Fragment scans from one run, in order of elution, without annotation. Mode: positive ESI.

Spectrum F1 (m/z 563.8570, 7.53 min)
M/Z: 133.0857 144.0758 147.0794 165.0923 233.1908 277.2172 363.1738 407.2062 408.2119 451.2343 495.2568
Int.: 999 518 481 560 993 430 311 566 490 538 459

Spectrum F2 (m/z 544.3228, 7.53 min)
M/Z: 102.0679 121.0658 133.0853 166.0873 188.1072 233.1900 363.1803 451.2321 541.8192 544.3210
Int.: 42 68 80 35 47 112 38 54 39 999

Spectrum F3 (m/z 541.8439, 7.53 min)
M/Z: 121.0644 133.0865 165.0907 177.1123 233.1921 277.2186 363.1735 407.2039 451.2260 452.2394 495.2534
Int.: 644 828 539 580 895 791 392 597 999 476 533

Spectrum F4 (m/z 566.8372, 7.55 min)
M/Z: 133.0845 233.1846 566.8346
Int.: 76 68 999

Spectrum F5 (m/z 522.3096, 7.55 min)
M/Z: 121.0658 133.0861 147.0836 165.0922 177.1183 233.1883 363.1781 375.1980 407.2023 419.2275 451.2297 519.2936 519.8045 522.3077
Int.: 98 58 32 37 37 90 32 46 45 39 72 51 50 999

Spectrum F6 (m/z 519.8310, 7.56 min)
M/Z: 121.0653 133.0876 144.0810 147.0820 165.0973 166.0914 177.1126 188.1008 233.1902 277.2181 363.1762 407.2025 451.2285 496.2643
Int.: 706 466 579 455 400 501 426 394 999 403 637 379 345 388

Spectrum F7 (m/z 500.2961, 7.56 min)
M/Z: 121.0665 133.0875 144.0823 150.0692 184.0753 233.1898 277.2169 287.1531 407.2070 451.2307 497.2863 497.3504 497.7908 500.2957
Int.: 50 35 38 34 80 82 34 37 48 77 34 45 49 999

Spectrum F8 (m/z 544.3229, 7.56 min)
M/Z: 133.0870 233.1903 451.2315 541.8176 544.3196
Int.: 110 63 54 56 999

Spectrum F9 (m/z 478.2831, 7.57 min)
M/Z: 121.0654 133.0852 214.1225 407.2021 475.7765 476.2778 478.2831
Int.: 45 55 46 44 69 54 999

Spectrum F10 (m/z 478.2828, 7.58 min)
M/Z: 121.0669 133.0856 221.1441 233.1936 363.1746 451.2271 475.7794 478.2828
Int.: 71 66 49 57 55 77 66 999

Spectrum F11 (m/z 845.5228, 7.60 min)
M/Z: 147.0859 845.5220
Int.: 20 999

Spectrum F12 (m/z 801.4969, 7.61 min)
M/Z: 801.4953
Int.: 999

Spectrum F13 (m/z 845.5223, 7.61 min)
M/Z: 845.5225
Int.: 999

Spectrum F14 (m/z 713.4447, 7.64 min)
M/Z: 713.4428
Int.: 999

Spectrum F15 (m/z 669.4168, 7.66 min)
M/Z: 357.1440 358.1481 669.4186
Int.: 71 33 999

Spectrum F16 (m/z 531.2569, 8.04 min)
M/Z: 142.9387 411.3076 412.3101 451.2940 531.2565
Int.: 49 136 30 75 999

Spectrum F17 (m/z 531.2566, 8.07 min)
M/Z: 411.3098 451.2975 531.2559
Int.: 144 64 999

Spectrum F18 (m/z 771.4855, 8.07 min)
M/Z: 771.4833
Int.: 999

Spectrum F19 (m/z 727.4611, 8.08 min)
M/Z: 727.4578
Int.: 999

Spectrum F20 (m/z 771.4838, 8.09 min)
M/Z: 771.4847
Int.: 999

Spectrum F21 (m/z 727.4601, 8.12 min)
M/Z: 727.4590
Int.: 999

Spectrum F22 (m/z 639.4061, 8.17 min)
M/Z: 561.3917 639.4064
Int.: 27 999

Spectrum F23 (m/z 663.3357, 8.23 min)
M/Z: 371.1706 490.3107 543.3852 561.4004 563.4055 663.3362
Int.: 19 18 80 20 23 999

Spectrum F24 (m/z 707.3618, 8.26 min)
M/Z: 184.0751 587.4142 605.4157 606.4336 707.3609
Int.: 31 36 36 52 999

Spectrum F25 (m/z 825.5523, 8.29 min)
M/Z: 825.5526
Int.: 999

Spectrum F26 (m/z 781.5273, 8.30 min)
M/Z: 781.5273
Int.: 999

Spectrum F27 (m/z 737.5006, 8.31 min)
M/Z: 737.5011
Int.: 999

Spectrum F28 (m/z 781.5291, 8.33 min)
M/Z: 781.5278
Int.: 999

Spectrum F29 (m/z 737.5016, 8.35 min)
M/Z: 737.5007
Int.: 999

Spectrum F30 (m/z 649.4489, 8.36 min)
M/Z: 649.4496
Int.: 999

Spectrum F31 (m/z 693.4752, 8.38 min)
M/Z: 693.4754
Int.: 999

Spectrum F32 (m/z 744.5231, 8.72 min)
M/Z: 310.3012 383.1810 385.1749 744.5219
Int.: 43 80 88 999

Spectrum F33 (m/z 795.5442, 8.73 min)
M/Z: 795.5432
Int.: 999

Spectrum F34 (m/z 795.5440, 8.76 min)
M/Z: 795.5439
Int.: 999

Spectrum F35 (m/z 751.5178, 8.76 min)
M/Z: 751.5167
Int.: 999

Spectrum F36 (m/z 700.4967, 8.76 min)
M/Z: 133.0878 177.1106 184.0734 385.1754 700.4952
Int.: 47 28 41 29 999

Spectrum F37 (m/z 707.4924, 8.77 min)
M/Z: 707.4903
Int.: 999

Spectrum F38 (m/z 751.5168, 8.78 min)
M/Z: 750.5608 751.5162
Int.: 12 999

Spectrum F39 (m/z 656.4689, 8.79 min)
M/Z: 133.0847 177.1127 308.2985 309.2977 656.4700
Int.: 23 20 20 18 999

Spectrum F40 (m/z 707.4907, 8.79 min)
M/Z: 707.4904
Int.: 999

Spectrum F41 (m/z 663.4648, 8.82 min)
M/Z: 663.4645
Int.: 999

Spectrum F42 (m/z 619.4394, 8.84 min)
M/Z: 619.4387
Int.: 999

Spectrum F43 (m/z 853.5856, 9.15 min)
M/Z: 853.5825
Int.: 999

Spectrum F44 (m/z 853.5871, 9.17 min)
M/Z: 853.5860
Int.: 999

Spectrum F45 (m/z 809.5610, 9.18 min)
M/Z: 471.2426 809.5621
Int.: 36 999

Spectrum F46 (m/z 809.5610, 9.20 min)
M/Z: 471.2367 809.5598
Int.: 22 999

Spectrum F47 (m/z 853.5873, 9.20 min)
M/Z: 369.2943 853.5856
Int.: 38 999

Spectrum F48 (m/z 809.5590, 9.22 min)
M/Z: 471.2322 809.5585
Int.: 20 999

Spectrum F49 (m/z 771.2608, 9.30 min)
M/Z: 193.0500 194.0506 305.1731 381.0620 407.0748 493.1808 511.1166 537.2057 573.0940 659.1345 685.2232 686.2310 687.2316 771.2590
Int.: 495 43 56 37 40 49 47 63 35 44 297 141 42 999

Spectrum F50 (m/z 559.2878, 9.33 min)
M/Z: 142.9384 439.3390 440.3435 479.3316 559.2872
Int.: 41 72 39 26 999

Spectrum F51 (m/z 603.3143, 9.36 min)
M/Z: 239.0898 483.3635 484.3653 545.4033 603.3123
Int.: 23 85 46 34 999

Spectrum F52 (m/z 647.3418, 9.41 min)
M/Z: 102.0691 124.0817 133.0875 144.0777 146.0961 166.0917 177.1126 188.1034 210.1185 527.3914 644.4681 647.3403
Int.: 49 71 124 90 40 41 64 60 53 63 38 999

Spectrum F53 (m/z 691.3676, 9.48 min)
M/Z: 571.4131 572.4122 691.3666
Int.: 26 32 999

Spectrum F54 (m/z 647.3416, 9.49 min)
M/Z: 527.3942 647.3411
Int.: 62 999

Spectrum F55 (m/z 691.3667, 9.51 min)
M/Z: 133.0855 146.0947 177.1123 571.4179 691.3656
Int.: 36 28 36 41 999

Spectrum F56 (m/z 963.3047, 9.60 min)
M/Z: 149.0227 193.0490 194.0513 237.0754 306.1757 599.1143 851.1679 877.2708 878.2717 879.2694 963.3062
Int.: 44 258 41 78 27 27 26 75 54 25 999

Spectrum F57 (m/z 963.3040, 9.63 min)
M/Z: 149.0240 193.0505 194.0509 685.2133 877.2725 878.2673 963.3041
Int.: 63 417 78 58 159 106 999

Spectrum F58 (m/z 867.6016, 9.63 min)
M/Z: 133.0911 867.6006
Int.: 48 999

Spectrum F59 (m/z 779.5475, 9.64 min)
M/Z: 133.0890 177.1102 184.0735 779.5483
Int.: 51 50 103 999

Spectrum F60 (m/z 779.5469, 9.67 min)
M/Z: 177.1154 184.0723 779.5477
Int.: 54 155 999

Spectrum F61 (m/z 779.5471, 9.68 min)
M/Z: 177.1119 184.0729 779.5473
Int.: 22 51 999

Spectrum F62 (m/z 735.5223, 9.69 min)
M/Z: 177.1122 184.0698 735.5209
Int.: 44 34 999

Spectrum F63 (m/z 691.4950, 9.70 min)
M/Z: 691.4938
Int.: 999

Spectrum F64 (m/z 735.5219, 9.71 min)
M/Z: 133.0846 735.5215
Int.: 39 999

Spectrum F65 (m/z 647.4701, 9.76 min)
M/Z: 144.0758 647.4687
Int.: 22 999

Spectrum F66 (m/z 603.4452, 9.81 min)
M/Z: 177.1097 603.4437
Int.: 21 999

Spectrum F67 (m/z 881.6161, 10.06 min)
M/Z: 881.6135
Int.: 999

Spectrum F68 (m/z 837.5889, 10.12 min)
M/Z: 837.5892
Int.: 999

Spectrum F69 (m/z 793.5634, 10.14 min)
M/Z: 793.5636
Int.: 999

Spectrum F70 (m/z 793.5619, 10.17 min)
M/Z: 133.0835 184.0721 793.5629
Int.: 28 27 999

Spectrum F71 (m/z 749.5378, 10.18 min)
M/Z: 184.0730 749.5369
Int.: 27 999

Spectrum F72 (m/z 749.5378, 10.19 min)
M/Z: 749.5358
Int.: 999

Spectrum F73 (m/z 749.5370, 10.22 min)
M/Z: 184.0723 385.2368 749.5366
Int.: 30 29 999

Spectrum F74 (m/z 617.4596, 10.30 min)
M/Z: 617.4598
Int.: 999

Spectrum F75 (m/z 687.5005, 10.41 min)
M/Z: 687.5020
Int.: 999

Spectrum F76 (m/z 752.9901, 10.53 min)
M/Z: 144.0775 166.0907 177.1126 188.1004 289.1628 333.1880 377.2071 752.9880
Int.: 52 97 68 65 61 63 73 999

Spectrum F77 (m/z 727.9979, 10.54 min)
M/Z: 133.0870 144.0760 175.0981 177.1103 188.1053 353.3056
Int.: 724 719 378 999 352 475

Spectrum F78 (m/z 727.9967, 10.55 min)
M/Z: 133.0850 144.0782 166.0888 177.1128 188.1049 221.1371 333.1828 377.2138 419.2296 421.2370
Int.: 999 510 515 777 315 297 438 413 369 503

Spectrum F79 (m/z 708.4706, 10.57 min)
M/Z: 133.0862 166.0885 177.1146 188.1022 232.1302
Int.: 673 999 511 520 529

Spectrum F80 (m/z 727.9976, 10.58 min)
M/Z: 133.0857 144.0780 177.1131 188.1036 485.3539
Int.: 841 791 999 856 628

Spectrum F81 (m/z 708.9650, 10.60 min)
M/Z: 133.0859 144.0789 166.0918 177.1127 188.1036 333.1883 377.2115 457.3248 708.9627
Int.: 90 70 39 33 48 31 44 32 999

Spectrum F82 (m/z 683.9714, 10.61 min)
M/Z: 133.0870 144.0784 155.1024 166.0904 175.0968 177.1122 188.1015 210.1186 287.1536 333.1923 377.2150 513.3806
Int.: 999 563 367 554 355 947 580 347 312 491 419 323

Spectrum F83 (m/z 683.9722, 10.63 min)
M/Z: 133.0876 144.0772 166.0906 177.1125 188.1045 210.1214 221.1398 232.1296 311.2944 333.1864 377.2149 419.2192 680.4364 681.4353
Int.: 696 511 550 999 480 227 599 210 406 352 373 264 272 212

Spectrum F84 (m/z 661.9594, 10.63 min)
M/Z: 133.0857 144.0770 166.0915 177.1121 178.1168 188.1062 210.1203 221.1356 265.1687 333.1880 377.2122 657.3646 659.4700
Int.: 999 720 607 716 243 741 290 369 249 324 360 268 628

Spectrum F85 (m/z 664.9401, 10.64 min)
M/Z: 133.0850 144.0776 166.0912 177.1118 210.1177 333.1869 377.2114 421.2401 664.9390
Int.: 63 81 48 58 37 44 40 28 999

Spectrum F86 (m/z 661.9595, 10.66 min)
M/Z: 133.0859 144.0758 166.0924 177.1122 188.1039 221.1402 289.1608 314.2455 375.2006 377.2149 421.2412 569.3182 657.3633 659.4703
Int.: 691 513 445 707 303 181 155 177 190 483 231 221 175 999

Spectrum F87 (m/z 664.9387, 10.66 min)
M/Z: 133.0867 144.0771 166.0902 177.1117 188.1030 210.1164 333.1860 377.2100 465.2681 661.4700 664.9377
Int.: 56 43 42 73 36 23 42 26 25 34 999

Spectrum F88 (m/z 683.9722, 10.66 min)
M/Z: 102.0690 133.0852 144.0784 166.0885 177.1122 188.1065 221.1352 681.4456 681.5557
Int.: 438 846 771 404 864 999 464 427 438

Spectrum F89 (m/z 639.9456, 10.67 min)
M/Z: 133.0866 144.0768 166.0906 177.1119 188.1029 221.1409 265.1664 311.2935 333.1854 421.2446 463.2486
Int.: 915 918 668 999 457 695 340 415 367 677 448

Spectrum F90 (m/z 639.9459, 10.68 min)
M/Z: 124.0829 131.0691 133.0863 144.0774 166.0899 177.1127 188.1016 210.1178 221.1385 287.1468 305.1600 333.1888 377.2134 421.2416
Int.: 164 205 783 714 542 999 216 328 276 153 163 242 358 360

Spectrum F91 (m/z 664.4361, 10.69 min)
M/Z: 133.0863 166.0905 177.1122 210.1167 333.1954 377.2160 419.2213 613.3414 661.4609 664.4361
Int.: 42 64 39 25 29 45 29 26 27 999

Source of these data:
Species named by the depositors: Homo sapiens
Acquired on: maXis
Sample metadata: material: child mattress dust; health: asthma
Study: Mattress Dust
